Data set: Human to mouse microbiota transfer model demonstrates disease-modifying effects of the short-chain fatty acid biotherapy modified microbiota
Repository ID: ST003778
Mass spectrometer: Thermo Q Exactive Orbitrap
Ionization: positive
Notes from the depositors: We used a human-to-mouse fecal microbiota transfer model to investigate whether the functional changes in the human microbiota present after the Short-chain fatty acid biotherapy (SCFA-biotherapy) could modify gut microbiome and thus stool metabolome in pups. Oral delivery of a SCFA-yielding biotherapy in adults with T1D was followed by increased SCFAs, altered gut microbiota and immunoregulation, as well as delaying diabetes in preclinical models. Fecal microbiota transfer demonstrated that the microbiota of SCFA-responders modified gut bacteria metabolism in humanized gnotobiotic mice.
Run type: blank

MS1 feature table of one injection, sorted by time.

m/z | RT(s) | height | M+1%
227.1525 | 1195 | 9.0e4 | -
244.1912 | 1195 | 8.6e4 | -
679.4519 | 1195 | 8.1e4 | -
122.0814 | 1195 | 7.6e4 | -
277.1802 | 1196 | 2.3e5 | -
340.1919 | 1196 | 2.2e5 | 44
317.1730 | 1196 | 1.3e5 | -
453.2392 | 1196 | 7.5e4 | -
115.1232 | 1197 | 2.5e5 | -
166.0650 | 1197 | 2.2e5 | -
212.1294 | 1197 | 1.8e5 | -
340.1794 | 1197 | 1.5e5 | -
340.8292 | 1197 | 1.2e5 | -
244.9349 | 1197 | 1.1e5 | -
297.2006 | 1197 | 9.6e4 | -
326.2818 | 1197 | 8.3e4 | -
300.7068 | 1198 | 1.6e5 | -
203.1072 | 1198 | 1.3e5 | -
122.5474 | 1198 | 1.2e5 | -
313.1762 | 1198 | 9.5e4 | -
187.1448 | 1198 | 7.7e4 | -
304.9019 | 1199 | 9.4e4 | -
139.0125 | 1199 | 7.4e4 | -
143.0112 | 1201 | 1.1e5 | -
121.9733 | 1201 | 7.6e4 | -
462.8510 | 1202 | 8.6e4 | -
86.0602 | 1203 | 7.6e4 | -
310.0756 | 1204 | 1.3e5 | -
293.1814 | 1204 | 1.1e5 | -
294.2054 | 1204 | 9.8e4 | -
256.1658 | 1204 | 8.3e4 | -
226.9371 | 1205 | 2.5e5 | -
332.2584 | 1205 | 1.1e5 | -
320.2191 | 1205 | 8.6e4 | -
246.2183 | 1206 | 1.0e5 | -
117.0661 | 1206 | 8.4e4 | -
114.0665 | 1206 | 8.1e4 | -
262.1440 | 1206 | 8.1e4 | -
246.6294 | 1206 | 7.9e4 | -
171.1022 | 1206 | 7.7e4 | -
